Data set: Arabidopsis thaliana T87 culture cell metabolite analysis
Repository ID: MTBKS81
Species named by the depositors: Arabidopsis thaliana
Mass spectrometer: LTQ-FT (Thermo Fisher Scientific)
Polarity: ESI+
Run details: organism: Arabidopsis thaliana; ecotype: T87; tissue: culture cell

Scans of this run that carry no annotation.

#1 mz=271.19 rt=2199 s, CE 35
mz[147.11] = 211; mz[168.98] = 82; mz[197.21] = 449; mz[199.31] = 88; mz[215.28] = 452; mz[224.09] = 125;
mz[227.02] = 96; mz[230.24] = 149; mz[240.87] = 82; mz[248.01] = 152; mz[252.23] = 264; mz[253.10] = 79;
mz[254.46] = 101; mz[271.26] = 999

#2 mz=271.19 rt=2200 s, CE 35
mz[109.14] = 148; mz[120.18] = 117; mz[139.23] = 142; mz[148.31] = 259; mz[183.30] = 86; mz[211.39] = 138;
mz[226.18] = 374; mz[228.29] = 114; mz[229.23] = 301; mz[230.77] = 98; mz[233.06] = 149; mz[253.00] = 463;
mz[254.21] = 302; mz[271.29] = 999

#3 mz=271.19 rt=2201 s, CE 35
mz[115.07] = 102; mz[125.20] = 103; mz[141.31] = 112; mz[148.55] = 86; mz[155.22] = 93; mz[159.22] = 125;
mz[186.18] = 142; mz[215.42] = 91; mz[225.43] = 292; mz[231.00] = 105; mz[253.12] = 339; mz[254.17] = 266;
mz[255.43] = 117; mz[271.30] = 999

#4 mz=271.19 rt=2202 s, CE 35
mz[89.16] = 87; mz[133.49] = 201; mz[147.17] = 341; mz[172.13] = 121; mz[185.48] = 174; mz[198.21] = 140;
mz[207.13] = 95; mz[213.18] = 118; mz[228.10] = 280; mz[229.14] = 356; mz[230.12] = 389; mz[249.23] = 145;
mz[253.25] = 859; mz[271.36] = 999

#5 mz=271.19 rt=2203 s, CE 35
mz[85.11] = 116; mz[149.11] = 115; mz[157.23] = 356; mz[165.01] = 104; mz[193.07] = 157; mz[197.22] = 245;
mz[213.19] = 119; mz[225.09] = 127; mz[227.32] = 275; mz[229.66] = 369; mz[251.08] = 229; mz[252.09] = 150;
mz[253.44] = 656; mz[271.27] = 999

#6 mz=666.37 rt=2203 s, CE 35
mz[215.19] = 78; mz[233.24] = 116; mz[307.25] = 163; mz[325.14] = 549; mz[469.29] = 999; mz[486.20] = 150;
mz[486.86] = 464; mz[631.15] = 505; mz[632.27] = 35; mz[647.13] = 71; mz[648.10] = 75; mz[648.74] = 314

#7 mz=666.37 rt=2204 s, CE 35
mz[215.24] = 75; mz[233.27] = 112; mz[307.32] = 158; mz[325.21] = 578; mz[469.25] = 999; mz[485.86] = 68;
mz[486.78] = 543; mz[631.12] = 516; mz[647.20] = 70; mz[648.14] = 44; mz[648.75] = 356

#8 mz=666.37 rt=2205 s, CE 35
mz[215.31] = 73; mz[233.28] = 107; mz[307.30] = 143; mz[325.12] = 564; mz[469.21] = 999; mz[486.17] = 107;
mz[486.78] = 503; mz[631.15] = 511; mz[647.22] = 44; mz[648.65] = 391

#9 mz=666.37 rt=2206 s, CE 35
mz[215.17] = 64; mz[233.29] = 127; mz[307.24] = 152; mz[325.18] = 552; mz[469.22] = 999; mz[486.14] = 92;
mz[486.81] = 471; mz[631.14] = 473; mz[648.12] = 44; mz[648.75] = 303

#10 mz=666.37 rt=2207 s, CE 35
mz[215.22] = 79; mz[233.19] = 114; mz[307.22] = 144; mz[325.16] = 543; mz[469.26] = 999; mz[485.92] = 73;
mz[486.76] = 529; mz[631.10] = 479; mz[647.10] = 49; mz[648.08] = 55; mz[648.78] = 289

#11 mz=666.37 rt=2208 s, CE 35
mz[215.16] = 63; mz[233.26] = 104; mz[307.32] = 182; mz[325.09] = 494; mz[469.23] = 999; mz[485.85] = 75;
mz[486.74] = 526; mz[631.14] = 452; mz[647.17] = 46; mz[648.64] = 331

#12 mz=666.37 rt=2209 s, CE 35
mz[215.29] = 61; mz[233.31] = 100; mz[307.16] = 154; mz[325.21] = 548; mz[469.23] = 999; mz[486.00] = 79;
mz[486.79] = 541; mz[631.17] = 497; mz[647.24] = 37; mz[648.71] = 341

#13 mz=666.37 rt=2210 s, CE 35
mz[215.31] = 69; mz[233.24] = 101; mz[307.28] = 181; mz[325.23] = 549; mz[469.19] = 999; mz[486.13] = 82;
mz[486.83] = 523; mz[630.69] = 55; mz[631.30] = 459; mz[647.12] = 60; mz[648.11] = 60; mz[648.71] = 296

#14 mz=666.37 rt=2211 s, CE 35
mz[215.20] = 57; mz[233.16] = 114; mz[307.29] = 176; mz[325.14] = 553; mz[469.27] = 999; mz[486.13] = 97;
mz[486.84] = 502; mz[630.62] = 41; mz[631.24] = 483; mz[647.20] = 52; mz[648.18] = 72; mz[648.82] = 287

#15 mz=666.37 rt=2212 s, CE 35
mz[215.23] = 59; mz[233.15] = 113; mz[307.34] = 162; mz[325.10] = 498; mz[469.18] = 999; mz[486.09] = 149;
mz[486.87] = 427; mz[631.18] = 472; mz[647.18] = 112; mz[648.71] = 364

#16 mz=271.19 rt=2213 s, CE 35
mz[108.14] = 142; mz[147.22] = 126; mz[148.09] = 127; mz[175.04] = 159; mz[183.25] = 109; mz[201.23] = 142;
mz[228.65] = 429; mz[230.04] = 217; mz[231.05] = 279; mz[239.19] = 144; mz[243.26] = 140; mz[249.63] = 255;
mz[253.06] = 441; mz[271.21] = 999

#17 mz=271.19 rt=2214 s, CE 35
mz[135.10] = 202; mz[136.05] = 155; mz[146.81] = 249; mz[182.93] = 105; mz[189.14] = 294; mz[196.34] = 248;
mz[207.79] = 140; mz[210.90] = 124; mz[230.11] = 172; mz[244.33] = 124; mz[250.31] = 195; mz[252.15] = 177;
mz[253.22] = 490; mz[271.31] = 999

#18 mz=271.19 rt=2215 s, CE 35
mz[134.20] = 150; mz[159.21] = 288; mz[163.29] = 124; mz[171.08] = 189; mz[187.34] = 213; mz[201.21] = 105;
mz[226.56] = 167; mz[229.43] = 163; mz[230.28] = 198; mz[253.16] = 178; mz[254.21] = 223; mz[255.11] = 104;
mz[269.27] = 104; mz[271.21] = 999

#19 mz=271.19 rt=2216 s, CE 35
mz[105.28] = 159; mz[147.13] = 163; mz[198.30] = 169; mz[211.17] = 313; mz[224.20] = 241; mz[225.04] = 409;
mz[229.16] = 180; mz[235.13] = 147; mz[239.32] = 574; mz[243.26] = 231; mz[252.22] = 195; mz[253.33] = 647;
mz[258.23] = 266; mz[271.29] = 999

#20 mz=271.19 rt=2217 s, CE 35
mz[148.16] = 194; mz[159.19] = 188; mz[182.87] = 398; mz[198.31] = 246; mz[207.08] = 440; mz[212.09] = 296;
mz[230.04] = 500; mz[235.22] = 981; mz[242.94] = 243; mz[250.55] = 999; mz[252.14] = 476; mz[254.46] = 475;
mz[255.13] = 189; mz[271.32] = 756

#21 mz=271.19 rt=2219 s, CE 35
mz[105.26] = 105; mz[147.27] = 114; mz[186.82] = 141; mz[209.55] = 144; mz[211.34] = 90; mz[214.98] = 85;
mz[230.22] = 396; mz[231.06] = 75; mz[244.20] = 199; mz[248.64] = 78; mz[252.46] = 369; mz[253.22] = 161;
mz[259.31] = 372; mz[271.19] = 999

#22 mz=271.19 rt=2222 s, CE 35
mz[107.07] = 156; mz[141.17] = 214; mz[152.07] = 200; mz[171.88] = 149; mz[188.80] = 168; mz[206.03] = 214;
mz[211.13] = 179; mz[215.51] = 574; mz[226.59] = 264; mz[230.23] = 198; mz[231.13] = 267; mz[243.48] = 415;
mz[253.01] = 966; mz[271.24] = 999

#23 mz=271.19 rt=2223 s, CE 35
mz[135.06] = 92; mz[146.93] = 240; mz[148.10] = 280; mz[193.99] = 104; mz[215.20] = 434; mz[224.86] = 184;
mz[227.29] = 160; mz[229.75] = 418; mz[231.17] = 158; mz[234.13] = 295; mz[249.10] = 244; mz[253.17] = 485;
mz[254.47] = 309; mz[271.25] = 999

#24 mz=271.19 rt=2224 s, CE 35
mz[104.96] = 188; mz[147.07] = 435; mz[173.00] = 174; mz[189.13] = 158; mz[197.31] = 153; mz[201.58] = 230;
mz[213.33] = 212; mz[227.19] = 264; mz[229.24] = 184; mz[230.24] = 314; mz[231.22] = 166; mz[252.32] = 325;
mz[253.05] = 745; mz[271.24] = 999

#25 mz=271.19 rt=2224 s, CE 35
mz[167.99] = 162; mz[198.12] = 75; mz[212.96] = 132; mz[215.00] = 124; mz[225.37] = 90; mz[228.98] = 142;
mz[230.13] = 377; mz[230.92] = 148; mz[233.02] = 72; mz[240.04] = 75; mz[252.29] = 226; mz[253.34] = 712;
mz[255.31] = 136; mz[271.30] = 999

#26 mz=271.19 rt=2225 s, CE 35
mz[105.11] = 119; mz[113.11] = 249; mz[147.30] = 165; mz[189.20] = 233; mz[199.05] = 114; mz[201.16] = 114;
mz[211.24] = 212; mz[230.11] = 381; mz[231.00] = 229; mz[242.38] = 112; mz[247.94] = 94; mz[251.87] = 136;
mz[253.22] = 669; mz[271.17] = 999

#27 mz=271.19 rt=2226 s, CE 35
mz[127.08] = 165; mz[130.39] = 124; mz[141.08] = 215; mz[147.07] = 304; mz[171.14] = 114; mz[201.27] = 252;
mz[213.06] = 156; mz[224.77] = 154; mz[229.18] = 131; mz[230.14] = 281; mz[231.20] = 104; mz[253.02] = 276;
mz[257.32] = 256; mz[271.30] = 999

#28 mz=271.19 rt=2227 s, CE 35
mz[133.08] = 541; mz[136.04] = 342; mz[146.99] = 799; mz[211.05] = 532; mz[225.12] = 295; mz[229.34] = 651;
mz[230.14] = 433; mz[231.08] = 651; mz[243.14] = 989; mz[245.96] = 632; mz[251.08] = 591; mz[252.99] = 999;
mz[261.93] = 265; mz[271.21] = 756

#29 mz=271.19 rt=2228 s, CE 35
mz[125.24] = 291; mz[147.08] = 729; mz[156.03] = 427; mz[207.31] = 253; mz[211.11] = 640; mz[215.28] = 645;
mz[224.08] = 230; mz[225.19] = 220; mz[227.19] = 455; mz[229.09] = 216; mz[230.31] = 375; mz[247.04] = 234;
mz[253.28] = 663; mz[271.30] = 999

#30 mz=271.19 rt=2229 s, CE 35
mz[109.28] = 154; mz[114.05] = 118; mz[119.78] = 85; mz[163.27] = 76; mz[173.25] = 92; mz[175.21] = 163;
mz[179.15] = 77; mz[211.13] = 168; mz[225.35] = 232; mz[229.31] = 73; mz[230.11] = 212; mz[239.14] = 178;
mz[253.16] = 287; mz[271.27] = 999

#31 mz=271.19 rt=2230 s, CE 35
mz[124.13] = 131; mz[179.32] = 91; mz[186.05] = 194; mz[189.04] = 102; mz[200.21] = 109; mz[225.08] = 241;
mz[229.14] = 557; mz[230.02] = 231; mz[230.93] = 490; mz[235.34] = 210; mz[242.41] = 91; mz[253.07] = 203;
mz[254.20] = 100; mz[271.20] = 999

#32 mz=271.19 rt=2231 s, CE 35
mz[135.14] = 114; mz[146.85] = 115; mz[150.31] = 199; mz[158.26] = 226; mz[185.25] = 157; mz[211.36] = 105;
mz[215.10] = 228; mz[225.06] = 134; mz[230.03] = 257; mz[234.54] = 131; mz[242.92] = 128; mz[253.14] = 489;
mz[256.60] = 137; mz[271.19] = 999

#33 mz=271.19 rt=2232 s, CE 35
mz[92.91] = 151; mz[107.21] = 215; mz[121.20] = 135; mz[124.07] = 191; mz[126.84] = 107; mz[146.27] = 109;
mz[147.06] = 244; mz[201.08] = 120; mz[213.20] = 116; mz[215.07] = 199; mz[225.13] = 648; mz[242.05] = 103;
mz[254.95] = 212; mz[271.32] = 999

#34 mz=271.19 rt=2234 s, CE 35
mz[96.05] = 197; mz[124.04] = 150; mz[126.44] = 126; mz[146.96] = 148; mz[207.21] = 151; mz[225.31] = 144;
mz[229.14] = 619; mz[230.18] = 363; mz[231.15] = 135; mz[252.02] = 333; mz[253.04] = 999; mz[253.86] = 171;
mz[254.83] = 217; mz[271.33] = 812

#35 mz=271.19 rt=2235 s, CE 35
mz[110.07] = 121; mz[161.19] = 189; mz[174.26] = 106; mz[201.96] = 159; mz[213.09] = 199; mz[227.06] = 217;
mz[228.97] = 244; mz[230.07] = 301; mz[235.33] = 126; mz[251.04] = 179; mz[252.60] = 453; mz[253.43] = 481;
mz[254.30] = 416; mz[271.11] = 999

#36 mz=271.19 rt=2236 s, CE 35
mz[129.93] = 69; mz[157.17] = 81; mz[184.06] = 128; mz[187.18] = 78; mz[201.26] = 106; mz[226.10] = 275;
mz[229.14] = 373; mz[230.71] = 299; mz[250.19] = 429; mz[252.35] = 296; mz[253.15] = 715; mz[254.12] = 297;
mz[255.12] = 327; mz[271.21] = 999

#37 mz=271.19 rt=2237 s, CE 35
mz[97.95] = 135; mz[156.06] = 140; mz[158.33] = 164; mz[186.01] = 200; mz[189.23] = 364; mz[215.14] = 203;
mz[224.30] = 201; mz[224.95] = 197; mz[229.46] = 207; mz[244.22] = 203; mz[253.01] = 440; mz[253.98] = 231;
mz[257.82] = 247; mz[271.34] = 999

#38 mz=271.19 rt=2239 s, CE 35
mz[126.97] = 217; mz[224.96] = 363; mz[228.34] = 142; mz[229.56] = 282; mz[230.31] = 430; mz[231.07] = 148;
mz[234.03] = 151; mz[244.21] = 404; mz[247.77] = 163; mz[248.83] = 147; mz[252.27] = 131; mz[253.24] = 230;
mz[254.27] = 167; mz[271.14] = 999

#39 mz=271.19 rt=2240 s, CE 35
mz[134.21] = 139; mz[142.98] = 126; mz[144.90] = 265; mz[147.13] = 123; mz[173.07] = 189; mz[197.19] = 173;
mz[203.09] = 171; mz[213.35] = 151; mz[217.88] = 232; mz[223.80] = 123; mz[227.33] = 166; mz[230.22] = 341;
mz[253.21] = 401; mz[271.14] = 999

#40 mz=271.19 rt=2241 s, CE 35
mz[123.94] = 103; mz[147.26] = 376; mz[169.10] = 167; mz[211.14] = 192; mz[213.06] = 113; mz[229.04] = 231;
mz[229.85] = 269; mz[243.14] = 137; mz[247.09] = 129; mz[248.21] = 160; mz[249.60] = 238; mz[253.21] = 999;
mz[254.16] = 190; mz[271.31] = 163

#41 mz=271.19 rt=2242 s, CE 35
mz[139.33] = 94; mz[141.03] = 137; mz[147.09] = 290; mz[170.28] = 149; mz[173.08] = 108; mz[195.16] = 92;
mz[214.32] = 153; mz[226.23] = 187; mz[226.99] = 123; mz[228.57] = 371; mz[231.05] = 356; mz[252.06] = 999;
mz[257.87] = 153; mz[271.15] = 628

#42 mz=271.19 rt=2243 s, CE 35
mz[165.29] = 130; mz[170.44] = 217; mz[189.01] = 165; mz[212.20] = 114; mz[214.86] = 255; mz[230.18] = 210;
mz[230.97] = 165; mz[237.11] = 165; mz[244.25] = 350; mz[252.31] = 246; mz[253.24] = 339; mz[254.25] = 213;
mz[255.24] = 140; mz[271.31] = 999

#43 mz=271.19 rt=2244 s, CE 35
mz[121.18] = 140; mz[133.12] = 121; mz[137.92] = 297; mz[161.19] = 88; mz[173.16] = 106; mz[185.06] = 156;
mz[225.08] = 53; mz[229.20] = 618; mz[230.25] = 355; mz[230.98] = 329; mz[252.24] = 302; mz[253.27] = 999;
mz[271.29] = 688

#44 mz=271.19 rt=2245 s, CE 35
mz[147.40] = 235; mz[148.13] = 151; mz[161.20] = 201; mz[188.18] = 295; mz[227.97] = 382; mz[229.62] = 475;
mz[231.12] = 196; mz[244.17] = 159; mz[250.72] = 876; mz[252.13] = 241; mz[253.17] = 999; mz[255.30] = 278;
mz[270.81] = 528; mz[271.46] = 648

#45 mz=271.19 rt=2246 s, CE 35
mz[132.05] = 118; mz[150.34] = 119; mz[201.21] = 180; mz[213.16] = 246; mz[215.31] = 116; mz[229.38] = 359;
mz[230.06] = 542; mz[231.06] = 262; mz[235.31] = 159; mz[236.14] = 155; mz[237.02] = 266; mz[253.24] = 446;
mz[254.31] = 464; mz[271.32] = 999

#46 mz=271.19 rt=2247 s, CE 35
mz[137.16] = 320; mz[149.14] = 540; mz[183.21] = 226; mz[190.20] = 662; mz[194.74] = 210; mz[200.43] = 181;
mz[201.29] = 304; mz[214.93] = 308; mz[230.14] = 273; mz[243.12] = 215; mz[252.16] = 500; mz[253.13] = 767;
mz[257.87] = 251; mz[271.31] = 999

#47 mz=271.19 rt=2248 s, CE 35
mz[91.19] = 351; mz[197.15] = 334; mz[199.41] = 346; mz[210.86] = 489; mz[212.16] = 410; mz[213.27] = 319;
mz[225.32] = 308; mz[227.89] = 691; mz[229.01] = 676; mz[235.12] = 763; mz[242.25] = 373; mz[253.31] = 708;
mz[254.12] = 369; mz[271.02] = 999

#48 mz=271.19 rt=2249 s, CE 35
mz[80.96] = 143; mz[111.09] = 170; mz[117.28] = 120; mz[142.23] = 236; mz[183.55] = 123; mz[207.32] = 161;
mz[215.36] = 161; mz[229.06] = 93; mz[230.17] = 166; mz[230.86] = 90; mz[242.35] = 107; mz[253.19] = 582;
mz[258.72] = 309; mz[270.99] = 999

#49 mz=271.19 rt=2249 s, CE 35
mz[176.12] = 351; mz[192.01] = 295; mz[197.14] = 353; mz[211.11] = 466; mz[214.51] = 235; mz[225.22] = 698;
mz[226.89] = 348; mz[229.41] = 279; mz[246.37] = 456; mz[252.26] = 760; mz[253.17] = 999; mz[256.11] = 756;
mz[270.90] = 930; mz[271.50] = 314

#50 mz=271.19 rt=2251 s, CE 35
mz[84.93] = 131; mz[209.10] = 268; mz[213.29] = 346; mz[215.33] = 198; mz[219.36] = 118; mz[228.45] = 123;
mz[229.13] = 272; mz[230.19] = 487; mz[231.20] = 182; mz[231.86] = 205; mz[248.18] = 175; mz[250.76] = 310;
mz[253.13] = 401; mz[271.19] = 999

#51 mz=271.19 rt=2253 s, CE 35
mz[81.06] = 95; mz[135.84] = 226; mz[147.01] = 248; mz[149.28] = 99; mz[171.47] = 105; mz[187.11] = 178;
mz[211.16] = 417; mz[225.02] = 250; mz[229.41] = 281; mz[230.29] = 188; mz[231.04] = 161; mz[251.87] = 114;
mz[253.59] = 209; mz[271.29] = 999

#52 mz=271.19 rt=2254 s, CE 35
mz[147.06] = 96; mz[161.30] = 80; mz[181.99] = 183; mz[192.03] = 59; mz[207.19] = 57; mz[211.17] = 82;
mz[216.35] = 62; mz[227.22] = 96; mz[229.15] = 97; mz[240.83] = 86; mz[250.78] = 192; mz[252.59] = 115;
mz[253.39] = 302; mz[271.26] = 999

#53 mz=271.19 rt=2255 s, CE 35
mz[149.04] = 126; mz[156.91] = 71; mz[159.07] = 128; mz[182.16] = 110; mz[198.14] = 69; mz[229.36] = 209;
mz[241.98] = 136; mz[243.21] = 260; mz[245.13] = 144; mz[250.16] = 86; mz[252.94] = 565; mz[253.85] = 101;
mz[255.45] = 128; mz[271.33] = 999

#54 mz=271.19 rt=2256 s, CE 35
mz[130.03] = 85; mz[147.10] = 212; mz[158.02] = 84; mz[197.12] = 57; mz[210.65] = 80; mz[215.15] = 190;
mz[217.27] = 69; mz[229.05] = 287; mz[230.30] = 155; mz[231.16] = 304; mz[249.57] = 197; mz[251.87] = 205;
mz[253.22] = 403; mz[271.19] = 999

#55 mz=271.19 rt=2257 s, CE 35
mz[126.94] = 68; mz[155.92] = 65; mz[169.04] = 70; mz[184.21] = 106; mz[188.19] = 181; mz[190.23] = 69;
mz[214.50] = 105; mz[229.10] = 174; mz[230.07] = 79; mz[230.68] = 66; mz[253.05] = 233; mz[255.26] = 52;
mz[262.31] = 100; mz[271.27] = 999

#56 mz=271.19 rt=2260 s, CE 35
mz[111.12] = 51; mz[147.72] = 183; mz[209.36] = 55; mz[211.27] = 224; mz[217.11] = 80; mz[230.22] = 225;
mz[231.27] = 222; mz[233.77] = 108; mz[243.03] = 64; mz[245.13] = 76; mz[249.27] = 94; mz[252.89] = 405;
mz[254.42] = 548; mz[271.32] = 999

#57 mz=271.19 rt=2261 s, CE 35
mz[134.28] = 461; mz[173.16] = 286; mz[196.30] = 392; mz[201.14] = 725; mz[203.87] = 447; mz[211.15] = 800;
mz[213.16] = 477; mz[214.27] = 496; mz[226.28] = 317; mz[230.09] = 827; mz[234.60] = 413; mz[251.00] = 387;
mz[253.28] = 685; mz[271.24] = 999

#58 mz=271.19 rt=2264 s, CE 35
mz[91.15] = 148; mz[133.34] = 218; mz[149.26] = 299; mz[189.32] = 244; mz[197.02] = 140; mz[199.21] = 311;
mz[202.94] = 334; mz[211.24] = 256; mz[215.38] = 185; mz[230.02] = 413; mz[253.29] = 205; mz[254.18] = 170;
mz[255.23] = 233; mz[271.23] = 999

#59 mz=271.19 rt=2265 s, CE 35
mz[106.65] = 200; mz[123.15] = 173; mz[147.90] = 195; mz[161.09] = 292; mz[215.29] = 156; mz[226.30] = 172;
mz[227.30] = 206; mz[228.96] = 430; mz[230.21] = 166; mz[242.28] = 400; mz[247.97] = 185; mz[252.11] = 372;
mz[253.09] = 337; mz[271.32] = 999

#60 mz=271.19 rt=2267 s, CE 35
mz[97.20] = 78; mz[147.28] = 141; mz[186.24] = 72; mz[211.49] = 102; mz[225.28] = 235; mz[228.04] = 78;
mz[230.15] = 165; mz[230.77] = 60; mz[235.26] = 87; mz[244.34] = 89; mz[249.68] = 189; mz[253.09] = 511;
mz[254.30] = 70; mz[271.24] = 999
